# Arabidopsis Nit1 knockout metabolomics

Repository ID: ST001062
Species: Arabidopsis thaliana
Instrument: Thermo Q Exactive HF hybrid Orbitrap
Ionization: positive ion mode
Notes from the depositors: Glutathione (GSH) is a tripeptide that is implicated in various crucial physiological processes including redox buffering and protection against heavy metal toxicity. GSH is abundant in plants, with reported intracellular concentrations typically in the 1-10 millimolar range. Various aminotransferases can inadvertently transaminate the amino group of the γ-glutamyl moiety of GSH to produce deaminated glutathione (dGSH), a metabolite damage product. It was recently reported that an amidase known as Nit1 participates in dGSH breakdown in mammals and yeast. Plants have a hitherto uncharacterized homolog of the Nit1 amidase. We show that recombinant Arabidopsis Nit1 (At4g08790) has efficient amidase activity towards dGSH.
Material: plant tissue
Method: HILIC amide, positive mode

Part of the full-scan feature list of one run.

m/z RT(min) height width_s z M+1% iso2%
128.1184 8.44 2.2e6 3 - - -
285.0143 8.45 1.0e6 3 - - -
402.2482 8.45 7.2e5 2 - - -
269.0400 8.46 2.5e6 6 - - -
156.1497 8.46 3.4e6 3 - - -
98.9844 8.46 1.1e6 3 - - -
281.0961 8.46 5.8e5 5 - - -
293.1461 8.47 4.0e6 4 - - -
184.0736 8.47 2.1e6 3 - - -
131.0473 8.47 1.7e6 3 - - -
526.1433 8.47 1.1e6 3 - - -
89.0759 8.47 7.3e5 2 - - -
102.0551 8.48 2.8e6 3 - - -
125.0004 8.48 1.8e6 3 - - -
151.1017 8.48 1.0e6 4 - - -
64.7770 8.48 9.0e5 3 - - -
171.0766 8.48 3.7e6 3 - - -
296.0664 8.48 2.7e6 4 - - -
129.0660 8.48 1.6e6 3 - - -
90.0551 8.48 1.3e6 13 - - -
134.0752 8.48 8.8e5 3 - - -
146.5872 8.48 7.2e5 6 - - -
185.0326 8.49 3.0e6 6 - - -
316.1874 8.49 1.0e6 3 - - -
485.1621 8.51 1.3e6 2 - - -
356.1192 8.51 1.1e6 2 - - -
377.0485 8.51 9.9e5 2 - - -
177.0397 8.51 6.3e5 2 - - -
259.2525 8.51 5.8e5 5 - - -
344.0916 8.51 4.9e6 3 1 13 -
361.0748 8.51 1.8e6 2 - - -
190.1188 8.51 1.1e6 3 - - -
345.1135 8.51 5.4e5 4 - - -
278.1173 8.52 2.0e6 2 - - -
61.0400 8.52 1.2e6 3 - - -
207.0978 8.52 9.2e5 5 - - -
337.1109 8.52 8.6e5 5 - - -
60.0447 8.53 3.5e6 1 - - -
230.1867 8.53 1.4e6 3 - - -
214.0779 8.53 8.7e5 9 - - -
134.0561 8.54 1.4e6 3 - - -
323.1315 8.54 8.3e5 3 - - -
77.0390 8.54 7.0e5 3 - - -
215.0180 8.54 4.3e6 4 - - -
118.0864 8.54 3.1e6 16 1 8 -
375.0990 8.54 3.1e6 3 - - -
147.0712 8.54 2.3e6 3 - - -
279.1193 8.54 1.8e6 5 - - -
189.0872 8.54 8.6e5 5 - - -
147.0459 8.54 5.4e5 2 - - -
244.1297 8.55 1.9e6 3 1 7 -
221.1136 8.55 6.2e5 2 - - -
172.0720 8.55 5.8e5 2 - - -
346.1254 8.56 6.5e5 2 - - -
219.0979 8.57 1.4e6 4 - - -
204.0870 8.57 6.0e5 6 - - -
305.1348 8.58 3.5e6 3 1 14 -
185.0326 8.58 2.8e6 3 - - -
222.0976 8.58 7.4e5 5 - - -
309.0587 8.59 2.3e6 3 1 10 -
309.1162 8.59 6.7e5 3 - - -
265.1147 8.60 4.5e6 3 - - -
134.0581 8.60 2.6e6 4 - - -
70.0289 8.60 1.2e6 4 - - -
98.0239 8.60 9.6e5 3 - - -
74.0237 8.61 1.9e6 3 - - -
255.0592 8.62 1.0e6 3 - - -
173.0150 8.62 8.0e5 4 - - -
475.1779 8.62 7.4e5 3 - - -
271.0332 8.62 5.5e5 3 - - -
365.1061 8.62 4.7e6 4 1 14 -
156.0769 8.62 5.5e5 13 - - -
381.0800 8.63 1.7e6 6 1 11 -
150.0763 8.63 9.6e5 4 - - -
382.1226 8.63 7.5e5 3 - - -
322.1074 8.63 6.0e5 3 - - -
233.1129 8.64 6.8e5 4 - - -
280.1144 8.65 8.0e5 2 - - -
116.0344 8.65 4.2e6 2 - - -
150.2767 8.65 1.1e6 2 - - -
177.0250 8.65 1.1e6 6 - - -
145.8924 8.65 1.0e6 3 - - -
153.0919 8.65 9.4e5 3 - - -
92.0371 8.65 5.7e5 4 - - -
149.0578 8.66 3.2e6 4 1 7 -
133.0686 8.66 2.6e6 3 - - -
171.0765 8.66 2.2e6 2 - - -
131.0342 8.66 1.9e6 3 - - -
218.1139 8.66 1.5e6 2 - - -
85.0286 8.66 1.3e6 3 - - -
146.5649 8.66 7.5e5 2 - - -
149.5801 8.66 7.2e5 3 - - -
105.0740 8.66 6.7e5 2 - - -
361.1836 8.66 6.5e5 3 - - -
490.1769 8.66 5.9e5 3 - - -
86.0571 8.66 5.6e5 2 - - -
124.0395 8.67 2.9e6 3 - - -
186.0167 8.67 1.2e6 3 - - -
87.0634 8.67 9.3e5 3 - - -
131.0473 8.67 8.1e5 2 - - -
295.1140 8.67 6.9e5 2 - - -
150.0732 8.67 6.8e5 4 - - -
152.0319 8.67 6.5e5 3 - - -
147.5651 8.67 6.8e5 4 - - -
144.9825 8.67 6.2e5 19 - - -
148.5584 8.67 5.7e5 4 - - -
77.0390 8.67 5.5e5 2 - - -
192.0246 8.68 6.7e5 3 - - -
195.0980 8.69 2.6e6 4 - - -
279.1016 8.69 2.3e6 3 - - -
172.1448 8.69 2.3e6 3 - - -
116.0708 8.69 4.0e6 2 - - -
70.0653 8.69 2.7e6 2 - - -
130.0977 8.69 1.1e6 3 - - -
368.7343 8.69 7.7e5 3 - - -
221.1137 8.69 6.3e5 2 - - -
177.1003 8.70 4.1e6 3 - - -
115.0868 8.70 2.8e6 3 - - -
133.0973 8.70 1.7e6 3 - - -
160.0741 8.70 1.0e6 3 - - -
158.0929 8.70 9.3e5 3 - - -
141.0661 8.70 6.3e5 3 - - -
220.0674 8.70 5.5e5 3 - - -
177.0872 8.71 8.2e5 3 - - -
116.0708 8.72 4.0e6 2 - - -
118.0864 8.72 3.0e6 7 - - -
114.0552 8.72 2.2e6 3 - - -
224.1134 8.72 1.3e6 3 - - -
441.1557 8.72 1.4e6 3 - - -
288.2036 8.72 7.7e5 3 - - -
88.0759 8.73 4.9e6 19 - - -
146.0814 8.73 5.4e5 7 - - -
175.1193 8.74 2.6e6 7 - - -
118.0653 8.74 2.0e6 25 - - -
453.1480 8.74 1.7e6 2 1 14 -
171.1495 8.74 1.6e6 3 - - -
254.0193 8.74 1.1e6 3 - - -
164.0920 8.74 8.3e5 2 - - -
148.0551 8.74 7.3e5 1 - - -
391.1595 8.74 7.3e5 2 - - -
540.2022 8.74 6.8e5 3 1 14 -
238.0454 8.74 3.2e6 3 - - -
431.1196 8.74 9.6e5 2 - - -
280.0853 8.74 7.7e5 4 - - -
301.1699 8.74 7.7e5 2 - - -
453.1015 8.74 6.6e5 2 - - -
315.1014 8.74 6.5e5 3 - - -
214.1012 8.76 7.1e5 4 - - -
77.0390 8.76 6.1e5 5 - - -
214.0778 8.77 7.3e5 6 - - -
214.0803 8.77 6.6e5 3 - - -
217.1549 8.78 3.7e6 3 1 10 -
333.1774 8.78 8.4e5 2 - - -
302.0278 8.78 7.2e5 4 - - -
169.0586 8.78 7.0e5 4 - - -
309.1297 8.78 4.7e6 2 1 9 -
381.0800 8.78 2.9e6 2 1 12 -
293.0847 8.78 2.2e6 2 - - -
221.1135 8.78 2.0e6 2 - - -
286.0538 8.78 1.7e6 4 1 13 -
172.0719 8.78 1.1e6 2 - - -
246.0613 8.78 9.5e5 5 1 13 -
331.1117 8.78 9.5e5 2 - - -
292.1695 8.78 7.5e5 2 - - -
347.0855 8.78 5.4e5 2 - - -
208.0820 8.78 5.4e5 2 - - -
321.1297 8.79 5.0e6 2 1 14 -
291.0690 8.79 5.6e5 2 - - -
88.0758 8.80 5.1e6 6 1 6 -
360.1506 8.81 2.5e6 6 1 13 -
118.0652 8.81 1.9e6 7 - - -
115.0997 8.82 9.5e5 3 - - -
189.1732 8.82 7.8e5 3 - - -
261.2514 8.83 3.4e6 3 1 16 -
60.0559 8.83 2.8e6 3 - - -
97.0762 8.83 1.9e6 3 - - -
132.9632 8.83 6.6e5 3 - - -
129.3326 8.83 6.5e5 3 - - -
297.2281 8.84 5.1e6 3 1 11 33
153.1114 8.84 1.4e6 3 - - -
130.7171 8.84 8.2e5 2 - - -
131.5433 8.84 7.9e5 2 - - -
130.3284 8.84 7.6e5 3 - - -
66.0684 8.84 1.1e6 2 - - -
248.2083 8.84 8.7e5 4 - - -
77.0389 8.85 5.4e5 4 - - -
88.0758 8.86 4.5e6 2 - - -
187.1444 8.87 2.7e6 3 1 11 -
147.0765 8.88 4.0e6 2 - - -
131.1247 8.88 1.9e6 1 - - -
92.0370 8.88 5.5e5 2 - - -
116.0708 8.88 1.0e6 7 - - -
290.1349 8.88 5.7e5 3 - - -
172.0719 8.90 1.5e6 3 - - -
133.0609 8.90 1.4e6 6 1 5 -
365.1059 8.90 1.3e6 6 1 17 -
454.1318 8.90 8.2e5 3 1 16 -
213.1714 8.90 7.0e5 3 - - -
176.1032 8.90 6.0e5 12 - - -
214.0777 8.91 8.1e5 5 - - -
118.0653 8.92 1.8e6 3 - - -
367.1217 8.92 1.1e6 3 1 14 -
214.1014 8.92 6.7e5 13 - - -
348.0709 8.93 2.0e6 5 1 13 -
84.0446 8.93 1.7e6 2 - - -
482.1083 8.93 1.2e6 2 1 16 -
118.0864 8.94 3.1e6 19 - - -
74.0966 8.94 2.8e6 6 - - -
219.1707 8.94 1.4e6 4 1 11 -
301.1149 8.94 8.3e5 3 - - -
102.0551 8.94 8.0e5 4 - - -
233.1863 8.94 5.9e5 15 - - -
157.1338 8.95 2.9e6 2 1 11 -
289.2239 8.95 7.4e5 4 - - -
156.1498 8.96 2.7e6 4 1 7 2
118.0653 8.96 1.8e6 4 - - -
193.1318 8.96 1.2e6 4 2 14 -
175.1575 8.96 7.5e5 5 - - -
337.1247 8.96 6.8e5 3 1 9 -
260.1973 8.96 5.6e5 3 - - -
615.1757 8.98 2.3e6 3 1 25 -
170.0927 8.98 1.6e6 12 1 8 -
77.0211 8.98 9.4e5 3 - - -
179.0487 8.98 5.5e5 3 - - -
346.0476 8.98 3.2e6 5 1 11 9
637.1579 8.98 1.0e6 3 1 29 10
258.1106 8.98 8.4e5 7 1 7 -
170.1178 8.98 6.5e5 16 - - -
77.0225 8.98 5.5e5 3 - - -
163.1331 8.99 2.4e6 102 - - -
251.0700 9.00 4.0e6 3 1 11 4
102.1279 9.01 1.1e6 49 - - -
88.0759 9.01 4.9e6 4 - - -
206.1523 9.01 2.5e6 5 2 29 -
188.1509 9.01 1.5e6 2 1 5 -
84.0446 9.01 1.4e6 5 - - -
381.0800 9.01 8.6e5 3 - - -
231.0983 9.01 7.5e5 4 1 11 -
325.0437 9.02 2.2e6 5 - - -
365.1060 9.02 1.6e6 3 1 14 -
74.0966 9.04 2.5e6 6 - - -
310.1136 9.04 5.7e5 4 1 16 -
88.0759 9.05 5.0e6 4 1 5 -
309.1296 9.05 4.4e6 7 1 10 -
84.0445 9.05 1.5e6 2 - - -
266.0752 9.05 4.3e6 3 1 11 -
282.0491 9.05 1.7e6 3 1 9 9
369.2502 9.06 3.2e6 3 1 17 -
188.1396 9.06 1.3e6 3 - - -
233.6551 9.07 1.2e6 4 2 28 -
296.1611 9.08 5.5e5 3 1 17 -
246.1817 9.08 6.4e5 3 - - -
172.1209 9.09 2.6e6 2 2 15 -
118.0653 9.09 1.8e6 16 - - -
343.2345 9.09 1.2e6 3 - - -
74.0966 9.11 2.4e6 7 - - -
219.1455 9.11 2.3e6 3 1 8 -
203.1141 9.11 1.1e6 2 - - -
156.1134 9.11 6.8e5 25 - - -
261.0587 9.11 1.9e6 5 1 8 -
84.0445 9.11 1.5e6 7 1 8 -
133.0609 9.11 1.4e6 5 - - -
304.1508 9.11 1.0e6 4 - - -
277.0325 9.11 8.0e5 4 - - -
219.0480 9.11 7.0e5 5 - - -
381.0799 9.11 6.7e5 4 - - -
74.0237 9.12 2.8e6 4 1 6 -
170.0578 9.12 1.5e6 4 - - -
365.1060 9.12 1.4e6 4 - - -
91.0583 9.12 1.1e6 4 - - -
159.0458 9.12 6.6e5 3 - - -
173.1400 9.12 5.6e5 3 - - -
270.1010 9.13 3.0e6 3 1 10 -
119.0532 9.13 7.3e5 4 - - -
106.0501 9.13 7.3e5 8 - - -
136.0575 9.13 6.8e5 4 - - -
130.0864 9.14 5.2e6 2 1 7 -
252.1081 9.14 3.5e6 3 1 11 -
274.0901 9.14 2.8e6 3 1 10 -
276.1193 9.14 1.4e6 3 - - -
290.0639 9.14 8.8e5 3 - - -
172.0007 9.14 7.2e5 3 - - -
190.1576 9.14 3.4e6 3 - - -
316.0525 9.15 2.2e6 3 - - -
84.0809 9.15 1.5e6 3 - - -
178.0088 9.15 1.1e6 5 - - -
331.1116 9.16 2.1e6 2 - - -
347.0857 9.16 8.0e5 2 - - -
244.1660 9.17 1.0e6 3 - - -
205.1552 9.17 7.3e5 3 - - -
123.5944 9.17 2.7e6 1 - - -
274.1877 9.17 9.2e5 3 - - -
189.1701 9.18 5.0e6 4 1 9 -
455.1167 9.18 3.4e6 4 1 19 9
219.1457 9.18 9.7e5 3 - - -
505.2610 9.19 4.3e6 2 1 21 5
550.1986 9.19 2.1e6 3 1 23 6
434.1873 9.19 1.6e6 3 1 19 -
417.1608 9.19 5.5e5 2 - - -
276.1194 9.20 1.2e6 3 - - -
161.1285 9.20 7.3e5 2 - - -
214.0804 9.20 6.6e5 13 - - -
256.0853 9.21 1.5e6 3 1 10 -
184.0281 9.21 8.4e5 4 - - -
317.2187 9.21 6.7e5 3 - - -
189.1350 9.22 3.6e6 3 1 10 -
174.0763 9.22 2.6e6 3 1 7 -
84.0445 9.23 1.3e6 4 - - -
88.0759 9.23 4.8e6 6 - - -
360.0706 9.23 1.8e6 4 1 27 30
344.1951 9.24 2.5e6 3 1 14 -
275.2082 9.24 8.6e5 3 1 16 -
175.1192 9.25 3.3e6 6 1 9 -
146.1653 9.25 1.7e6 7 1 9 -
222.0294 9.25 1.2e6 5 1 5 -
497.1482 9.25 5.5e5 2 - - -
164.0741 9.26 4.0e6 4 - - -
206.0556 9.26 3.5e6 8 1 5 -
275.1354 9.26 2.7e6 2 1 13 -
358.1855 9.27 9.2e5 4 - - -
389.1218 9.27 8.8e5 7 1 9 -
257.1975 9.27 8.5e5 2 - - -
431.2618 9.27 7.0e5 2 - - -
144.1021 9.27 6.6e5 2 - - -
339.1434 9.27 6.4e5 3 - - -
110.0715 9.28 5.2e6 2 1 7 -
157.0745 9.28 7.5e5 7 - - -
178.0590 9.29 9.6e5 5 - - -
214.1021 9.29 8.1e5 6 - - -
216.0950 9.29 5.8e5 48 - - -
77.0390 9.29 5.7e5 7 - - -
189.1709 9.30 7.8e5 3 - - -
347.1405 9.31 3.4e6 3 1 13 -
327.1410 9.31 1.1e6 3 - - -
74.0602 9.32 9.7e5 6 - - -
84.0445 9.33 1.5e6 11 1 4 -
165.0737 9.33 1.2e6 4 - - -
134.0450 9.33 4.7e6 4 - - -
118.0864 9.34 3.4e6 9 - - -
368.1436 9.34 1.2e6 4 1 23 -
110.0714 9.35 3.8e6 5 - - -
74.0966 9.35 2.6e6 14 - - -
548.1724 9.35 2.3e6 3 1 16 -
184.0638 9.35 1.0e6 13 - - -
184.0833 9.35 8.5e5 4 - - -
343.1241 9.36 3.6e6 3 1 14 -
476.1618 9.36 2.7e6 3 1 18 -
147.0766 9.36 2.5e6 3 - - -
181.0710 9.36 7.0e5 2 - - -
381.0800 9.37 2.3e6 3 1 13 -
388.1820 9.37 2.1e6 3 1 19 -
707.2230 9.37 1.3e6 2 1 30 -
214.1016 9.39 8.5e5 7 - - -
77.0390 9.39 6.6e5 12 - - -
187.1262 9.39 5.6e5 2 - - -
380.1674 9.40 5.5e5 3 - - -
349.2311 9.41 4.5e6 2 1 10 26
176.1162 9.41 4.1e6 3 - - -
116.0708 9.41 1.1e6 19 - - -
197.1013 9.41 1.0e6 4 - - -
130.0977 9.41 9.5e5 2 - - -
371.2129 9.41 7.2e5 2 - - -
158.0926 9.41 7.2e5 3 - - -
205.1299 9.42 9.1e5 3 - - -
88.0758 9.43 4.7e6 2 - - -
367.1400 9.44 4.9e6 6 1 12 -
118.0864 9.44 3.6e6 2 - - -
74.0966 9.44 2.6e6 2 - - -
130.0501 9.44 2.4e6 5 - - -
156.1133 9.44 6.1e5 30 - - -
79.0214 9.44 5.9e5 29 - - -
184.0835 9.45 5.6e5 2 - - -
527.1591 9.46 1.7e6 2 1 20 -
522.2037 9.46 9.4e5 3 1 21 -
118.0864 9.46 3.2e6 4 - - -
102.0552 9.49 3.0e6 6 - - -
84.0809 9.49 2.6e6 2 - - -
779.9366 9.49 1.4e6 2 - - -
779.7694 9.49 1.2e6 2 3 95 -
129.1024 9.49 8.8e5 3 - - -
169.0948 9.49 8.4e5 2 - - -
780.2710 9.49 8.3e5 3 - - -
98.0602 9.49 6.8e5 13 - - -
330.1793 9.49 9.8e5 2 - - -
109.0286 9.50 9.5e5 3 - - -
283.0195 9.51 6.0e5 4 - - -
146.1654 9.52 3.7e6 10 - - -
244.0932 9.52 3.0e6 2 1 10 -
84.0446 9.52 1.2e6 6 - - -
293.2341 9.52 8.2e5 4 - - -
115.0868 9.54 3.1e6 2 1 6 -
70.0653 9.54 6.7e5 3 - - -
316.1638 9.54 6.0e5 3 - - -
203.1030 9.55 2.4e6 3 1 9 -
214.0804 9.56 6.3e5 14 - - -
102.0551 9.58 1.7e6 4 - - -
264.1922 9.58 1.0e6 2 1 11 -
88.0758 9.59 4.9e6 3 - - -
146.1654 9.59 3.8e6 14 - - -
118.0864 9.59 3.3e6 11 - - -
